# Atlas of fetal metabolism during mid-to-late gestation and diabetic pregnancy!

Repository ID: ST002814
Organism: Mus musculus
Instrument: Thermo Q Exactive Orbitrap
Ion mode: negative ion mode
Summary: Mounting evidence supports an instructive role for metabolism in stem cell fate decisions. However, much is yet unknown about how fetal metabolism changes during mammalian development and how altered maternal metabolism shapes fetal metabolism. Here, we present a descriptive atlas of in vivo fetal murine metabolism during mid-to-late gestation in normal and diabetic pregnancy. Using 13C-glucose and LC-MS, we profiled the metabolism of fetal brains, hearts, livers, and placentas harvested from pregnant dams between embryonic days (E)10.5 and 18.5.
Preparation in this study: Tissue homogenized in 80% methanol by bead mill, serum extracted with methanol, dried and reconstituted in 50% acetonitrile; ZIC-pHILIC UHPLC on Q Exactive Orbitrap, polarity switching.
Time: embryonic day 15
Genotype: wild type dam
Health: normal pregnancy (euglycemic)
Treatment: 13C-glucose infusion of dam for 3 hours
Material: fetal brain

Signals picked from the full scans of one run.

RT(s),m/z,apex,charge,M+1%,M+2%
329,254.2481,1.5e4,-,-,-
329,305.0009,1.5e4,-,-,-
332,171.0649,1.5e5,1,12,-
332,391.0317,1.2e5,-,-,-
332,199.0474,1.2e5,-,-,-
332,191.0276,9.5e4,-,-,-
332,190.9469,7.5e4,-,-,-
332,413.0455,5.4e4,-,-,-
332,199.0504,4.3e4,-,-,-
332,148.0615,3.7e4,-,-,-
332,261.0056,3.4e4,-,-,-
332,158.0275,3.3e4,-,-,-
332,191.0301,3.2e4,-,-,-
332,390.0353,3.2e4,-,-,-
332,402.1061,2.8e4,-,-,-
332,116.0738,2.3e4,-,-,-
332,127.0386,2.1e4,-,-,-
332,514.0972,2.1e4,-,-,-
332,451.0916,2.0e4,-,-,-
332,402.9693,2.0e4,-,-,-
332,286.9908,1.7e4,-,-,-
335,435.0879,1.2e5,-,-,-
335,116.1033,8.2e4,-,-,-
335,351.0701,6.2e4,-,-,-
335,213.0006,4.2e4,-,-,-
335,295.9938,2.9e4,-,-,-
335,465.0875,2.7e4,-,-,-
335,217.0147,2.6e4,-,-,-
335,367.1168,2.5e4,-,-,-
335,116.0532,1.9e4,-,-,-
335,453.1648,1.7e4,-,-,-
335,236.0590,1.6e4,-,-,-
335,261.1489,1.5e4,-,-,-
338,371.9733,7.9e4,-,-,-
338,187.0961,6.4e4,-,-,-
338,433.1216,6.4e4,-,-,-
338,129.0131,4.2e4,-,-,-
338,116.0746,4.0e4,-,-,-
338,116.0567,3.9e4,-,-,-
338,116.0657,3.6e4,-,-,-
338,343.0523,3.1e4,-,-,-
338,433.1925,3.0e4,-,-,-
338,412.1083,2.9e4,-,-,-
338,190.9813,2.9e4,-,-,-
338,454.1486,2.2e4,-,-,-
338,175.0624,2.1e4,-,-,-
338,116.0870,1.7e4,-,-,-
338,318.9953,1.7e4,-,-,-
338,116.0767,1.7e4,-,-,-
338,308.0981,1.7e4,-,-,-
338,74.9923,1.4e4,-,-,-
341,152.9943,1.8e5,-,-,-
341,150.0407,7.7e4,-,-,-
341,376.1173,7.7e4,-,-,-
341,191.0457,5.0e4,-,-,-
341,265.0435,4.0e4,-,-,-
341,116.0365,3.3e4,-,-,-
341,116.0832,2.6e4,-,-,-
341,166.9561,1.8e4,-,-,-
341,250.9857,1.7e4,-,-,-
341,186.9644,1.3e4,-,-,-
344,233.0770,8.6e4,-,-,-
344,364.9838,5.7e4,-,-,-
344,191.0257,5.5e4,-,-,-
344,184.9668,5.3e4,-,-,-
344,143.0448,4.1e4,-,-,-
344,128.9783,3.7e4,-,-,-
344,295.9947,3.5e4,-,-,-
344,174.0588,2.6e4,-,-,-
344,279.0978,2.5e4,-,-,-
344,365.0823,2.2e4,-,-,-
344,450.9470,2.2e4,-,-,-
344,188.9383,1.9e4,-,-,-
344,210.9851,1.9e4,-,-,-
344,221.0592,1.6e4,-,-,-
344,272.0179,1.5e4,-,-,-
348,784.1479,8.6e4,1,42,-
348,165.0755,7.4e4,-,-,-
348,190.9895,5.9e4,-,-,-
348,134.9716,3.2e4,-,-,-
348,391.5699,3.0e4,-,-,-
348,317.0984,2.8e4,-,-,-
348,296.9894,2.5e4,-,-,-
348,384.0958,2.0e4,-,-,-
348,296.0728,1.9e4,-,-,-
351,365.0351,8.1e4,-,-,-
351,122.9743,5.2e4,-,-,-
351,302.1349,4.8e4,-,-,-
351,175.0713,3.3e4,-,-,-
351,360.1039,3.2e4,-,-,-
351,140.9849,3.2e4,-,-,-
351,192.0868,2.8e4,-,-,-
351,188.0231,2.7e4,-,-,-
351,172.0454,2.5e4,-,-,-
351,308.0564,2.1e4,-,-,-
351,374.9662,1.9e4,-,-,-
351,455.0960,1.9e4,-,-,-
351,220.9353,1.9e4,-,-,-
351,208.0692,1.8e4,-,-,-
351,345.0216,1.7e4,-,-,-
351,251.0028,1.4e4,-,-,-
354,149.0440,1.8e5,-,-,-
354,293.9964,1.6e5,-,-,-
354,187.1075,1.3e5,-,-,-
354,105.0179,1.1e5,-,-,-
354,114.0234,6.3e4,-,-,-
354,225.0542,6.1e4,-,-,-
354,154.9459,5.7e4,-,-,-
354,171.0763,5.4e4,-,-,-
354,114.0693,4.3e4,-,-,-
354,166.0167,4.2e4,-,-,-
354,178.0165,4.1e4,-,-,-
354,154.0471,4.0e4,-,-,-
354,173.9564,3.9e4,-,-,-
354,342.0418,3.9e4,-,-,-
354,288.0205,3.2e4,-,-,-
354,115.0515,2.7e4,-,-,-
354,174.9534,2.6e4,-,-,-
354,215.0552,2.4e4,-,-,-
354,343.0624,2.3e4,-,-,-
354,296.9967,2.1e4,-,-,-
354,210.0428,1.8e4,-,-,-
354,166.0605,1.6e4,-,-,-
354,137.9852,1.4e4,-,-,-
357,236.0039,8.8e4,-,-,-
357,117.0647,8.0e4,-,-,-
357,184.0601,7.5e4,-,-,-
357,242.0402,7.0e4,-,-,-
357,336.8976,6.9e4,-,-,-
357,413.1352,6.4e4,-,-,-
357,390.9803,5.9e4,-,-,-
357,160.0060,5.3e4,-,-,-
357,352.0334,4.9e4,-,-,-
357,218.0296,4.9e4,-,-,-
357,317.1107,4.0e4,-,-,-
357,406.9010,3.7e4,-,-,-
357,402.0923,3.6e4,-,-,-
357,177.0394,3.5e4,-,-,-
357,306.0827,3.0e4,-,-,-
357,171.0400,2.9e4,-,-,-
357,253.0306,2.8e4,-,-,-
357,232.0642,2.8e4,-,-,-
357,127.9975,2.6e4,-,-,-
357,179.0339,2.4e4,-,-,-
357,333.9718,2.2e4,-,-,-
357,208.9336,2.2e4,-,-,-
357,116.0160,2.1e4,-,-,-
357,400.0899,1.9e4,-,-,-
357,164.9537,1.8e4,-,-,-
357,118.0212,1.7e4,-,-,-
357,112.0390,1.6e4,-,-,-
357,244.1182,1.6e4,-,-,-
357,335.9011,1.6e4,-,-,-
357,283.0776,1.5e4,-,-,-
360,88.0389,2.0e5,-,-,-
360,399.0955,9.6e4,-,-,-
360,405.1032,8.7e4,-,-,-
360,361.1395,8.7e4,-,-,-
360,222.0431,7.5e4,-,-,-
360,114.0217,7.2e4,-,-,-
360,594.2085,6.9e4,-,-,-
360,114.0673,6.4e4,-,-,-
360,312.1194,6.3e4,-,-,-
360,305.0619,6.2e4,-,-,-
360,305.0105,6.1e4,-,-,-
360,114.0503,6.1e4,-,-,-
360,254.0329,5.1e4,-,-,-
360,333.0114,4.8e4,-,-,-
360,145.0604,4.8e4,-,-,-
360,218.0214,4.7e4,-,-,-
360,212.0222,4.5e4,-,-,-
360,429.1500,4.5e4,-,-,-
360,180.0586,4.4e4,-,-,-
360,226.0381,4.2e4,-,-,-
360,235.9527,4.2e4,-,-,-
360,180.0907,3.9e4,-,-,-
360,370.0438,3.8e4,-,-,-
360,332.1342,3.5e4,-,-,-
360,334.1012,3.2e4,-,-,-
360,205.0816,3.1e4,-,-,-
360,118.0679,3.0e4,-,-,-
360,216.0865,2.9e4,-,-,-
360,189.0753,2.9e4,-,-,-
360,215.0916,2.8e4,-,-,-
360,323.0722,2.6e4,-,-,-
360,114.0716,2.3e4,-,-,-
360,411.0883,2.2e4,-,-,-
360,362.9685,2.0e4,-,-,-
360,217.1182,2.0e4,-,-,-
360,182.9767,1.8e4,-,-,-
360,227.0915,1.8e4,-,-,-
360,154.0608,1.8e4,-,-,-
360,168.0571,1.4e4,-,-,-
360,199.0965,1.3e4,-,-,-
363,354.0821,1.5e5,1,16,-
363,252.1082,1.4e5,-,-,-
363,183.0281,1.1e5,-,-,-
363,371.1086,4.3e4,-,-,-
363,163.0387,4.0e4,-,-,-
363,282.0836,3.6e4,-,-,-
363,223.0714,3.5e4,-,-,-
363,135.0216,3.3e4,-,-,-
363,95.0037,2.9e4,-,-,-
363,220.0816,2.4e4,-,-,-
363,181.0622,2.3e4,-,-,-
363,156.0766,2.0e4,-,-,-
363,138.9861,1.7e4,-,-,-
363,246.1087,1.6e4,-,-,-
363,131.0700,1.5e4,-,-,-
366,522.2439,1.1e5,-,-,-
366,239.0028,1.1e5,-,-,-
366,334.9906,1.1e5,-,-,-
366,229.0472,1.0e5,-,-,-
366,544.2263,9.0e4,-,-,-
366,159.0761,8.8e4,-,-,-
366,135.0698,7.8e4,-,-,-
366,182.9955,7.5e4,-,-,-
366,316.9799,7.4e4,-,-,-
366,369.0976,6.4e4,-,-,-
366,277.0856,5.5e4,-,-,-
366,167.0120,3.8e4,-,-,-
366,141.0655,3.7e4,-,-,-
366,520.2648,3.4e4,-,-,-
366,333.9943,2.9e4,-,-,-
366,144.0652,2.5e4,-,-,-
366,128.0088,2.3e4,-,-,-
366,276.0537,2.2e4,-,-,-
366,174.0760,2.2e4,-,-,-
366,370.0681,2.1e4,-,-,-
369,132.0288,1.6e5,-,-,-
369,295.0833,1.2e5,-,-,-
369,308.9943,1.0e5,-,-,-
369,135.0113,8.7e4,-,-,-
369,339.1913,6.7e4,-,-,-
369,135.0338,6.0e4,-,-,-
369,134.9881,5.7e4,-,-,-
369,552.2581,4.4e4,-,-,-
369,135.0481,3.5e4,-,-,-
369,152.5333,3.5e4,-,-,-
369,114.0183,3.4e4,-,-,-
369,294.0871,3.0e4,-,-,-
369,361.1243,2.9e4,-,-,-
369,304.0795,2.6e4,-,-,-
369,238.0063,2.5e4,-,-,-
369,175.0599,2.4e4,-,-,-
369,196.0730,2.3e4,-,-,-
369,378.1030,2.2e4,-,-,-
369,135.0354,2.2e4,-,-,-
369,162.0394,2.1e4,-,-,-
369,232.0929,2.0e4,-,-,-
369,86.0233,1.6e4,-,-,-
372,164.0374,2.0e5,-,-,-
372,220.1180,1.8e5,-,-,-
372,309.0456,1.0e5,1,20,-
372,363.1528,9.4e4,-,-,-
372,182.9378,7.7e4,-,-,-
372,182.9913,7.5e4,-,-,-
372,502.2755,6.2e4,-,-,-
372,252.0651,4.8e4,-,-,-
372,331.0697,4.1e4,-,-,-
372,178.1074,3.7e4,-,-,-
372,356.0646,3.6e4,-,-,-
372,273.0278,3.4e4,-,-,-
372,120.0652,3.1e4,-,-,-
372,330.0662,2.9e4,-,-,-
372,524.2575,2.8e4,-,-,-
372,356.1189,2.6e4,-,-,-
372,279.0520,2.6e4,-,-,-
372,338.0028,2.5e4,-,-,-
372,180.0026,2.3e4,-,-,-
372,500.2961,2.2e4,-,-,-
372,352.1241,2.0e4,-,-,-
372,326.0613,2.0e4,-,-,-
372,290.0874,1.7e4,-,-,-
372,324.0564,1.5e4,-,-,-
376,73.0281,1.4e5,-,-,-
376,158.1172,1.1e5,-,-,-
376,262.1290,9.7e4,-,-,-
376,362.1016,9.3e4,-,-,-
376,99.0437,8.0e4,-,-,-
376,115.0021,8.0e4,-,-,-
376,134.9863,7.5e4,-,-,-
376,159.0397,6.7e4,-,-,-
376,160.0965,6.6e4,-,-,-
376,135.0227,6.1e4,-,-,-
376,211.0383,5.9e4,-,-,-
376,203.1027,5.2e4,-,-,-
376,326.0718,4.8e4,-,-,-
376,383.2024,4.6e4,-,-,-
376,225.0371,4.2e4,-,-,-
376,544.3072,2.5e4,-,-,-
376,94.9545,2.3e4,-,-,-
376,258.0738,2.2e4,-,-,-
376,350.1083,1.7e4,-,-,-
379,141.0155,1.2e5,-,-,-
379,365.1190,1.2e5,-,-,-
379,245.1134,1.0e5,-,-,-
379,347.1088,9.9e4,-,-,-
379,185.0055,7.8e4,-,-,-
379,327.1585,7.2e4,-,-,-
379,347.0573,6.2e4,-,-,-
379,135.0328,3.9e4,-,-,-
379,345.1027,3.8e4,-,-,-
379,334.1973,3.3e4,-,-,-
379,290.0601,2.6e4,-,-,-
379,224.9982,2.4e4,-,-,-
379,160.0601,2.2e4,-,-,-
379,175.0237,2.1e4,-,-,-
379,206.1020,2.0e4,-,-,-
379,193.0344,2.0e4,-,-,-
379,158.1255,1.9e4,-,-,-
379,372.1139,1.9e4,-,-,-
379,182.9788,1.8e4,-,-,-
379,160.0238,1.7e4,-,-,-
379,304.1007,1.6e4,-,-,-
379,411.1400,1.4e4,-,-,-
379,296.1341,1.3e4,-,-,-
382,383.1128,2.0e5,1,22,-
382,195.0738,4.7e4,-,-,-
382,236.0766,2.4e4,-,-,-
382,479.0774,2.0e4,-,-,-
382,287.0347,1.9e4,-,-,-
382,134.0456,1.9e4,-,-,-
382,74.9924,1.8e4,-,-,-
382,94.9760,1.7e4,-,-,-
382,361.0059,1.5e4,-,-,-
385,133.0128,2.1e5,-,-,-
385,103.0022,1.6e5,-,-,-
385,116.9270,9.9e4,-,-,-
385,355.0509,8.2e4,-,-,-
385,194.9047,5.5e4,-,-,-
385,315.0922,4.4e4,-,-,-
385,325.0401,4.2e4,-,-,-
385,173.0809,3.9e4,-,-,-
385,347.0247,3.3e4,-,-,-
385,323.0784,3.0e4,-,-,-
385,238.0496,2.3e4,-,-,-
385,283.0292,2.0e4,-,-,-
385,192.0868,1.7e4,-,-,-
385,166.9561,1.6e4,-,-,-
388,335.0487,1.8e5,-,-,-
388,303.0574,1.5e5,-,-,-
388,182.9562,7.0e4,-,-,-
388,437.0689,6.9e4,-,-,-
388,267.0245,6.6e4,-,-,-
388,403.0272,4.3e4,-,-,-
388,282.1188,3.8e4,-,-,-
388,197.0210,3.5e4,-,-,-
388,341.0366,3.3e4,-,-,-
388,455.0793,3.2e4,-,-,-
388,168.0171,2.7e4,-,-,-
388,94.9690,2.6e4,-,-,-
388,331.0523,2.4e4,-,-,-
388,371.0817,2.0e4,-,-,-
388,197.9567,1.2e4,-,-,-
391,359.0471,1.9e5,1,11,-
391,307.0662,1.1e5,-,-,-
391,165.0328,6.7e4,-,-,-
391,377.0575,6.1e4,-,-,-
391,413.0703,4.7e4,-,-,-
391,357.0316,4.6e4,-,-,-
391,94.9911,2.9e4,-,-,-
391,456.1297,2.6e4,-,-,-
391,252.0543,2.4e4,-,-,-
391,435.0530,2.4e4,-,-,-
391,156.9419,2.2e4,-,-,-
391,298.9125,2.1e4,-,-,-
391,178.0708,2.0e4,-,-,-
391,188.9382,1.9e4,-,-,-
391,253.0922,1.9e4,-,-,-
391,134.9597,1.7e4,-,-,-
391,332.1244,1.7e4,-,-,-
391,157.0103,1.5e4,-,-,-
395,205.0366,8.0e4,-,-,-
395,403.5543,4.5e4,-,-,-
395,333.0680,3.3e4,-,-,-
395,378.0962,3.0e4,-,-,-
395,254.6971,3.0e4,-,-,-
395,161.0555,1.6e4,-,-,-
398,142.9158,9.0e4,-,-,-
398,140.9178,8.9e4,-,-,-
398,252.9346,8.2e4,-,-,-
398,254.9325,7.9e4,-,-,-
398,411.0810,6.5e4,-,-,-
398,196.0732,5.8e4,-,-,-
398,248.9444,5.7e4,-,-,-
398,246.9464,5.4e4,-,-,-
398,258.9816,5.1e4,-,-,-
398,260.9796,5.1e4,-,-,-
398,224.0119,4.6e4,-,-,-
398,239.1142,4.4e4,-,-,-
398,272.0537,4.1e4,-,-,-
398,808.1168,4.0e4,-,-,-
398,303.0011,4.0e4,-,-,-
398,184.9683,1.8e4,-,-,-
398,316.0027,1.5e4,-,-,-
401,269.9613,1.1e5,-,-,-
401,271.9592,9.0e4,-,-,-
401,312.9075,7.0e4,-,-,-
401,330.9179,5.5e4,-,-,-
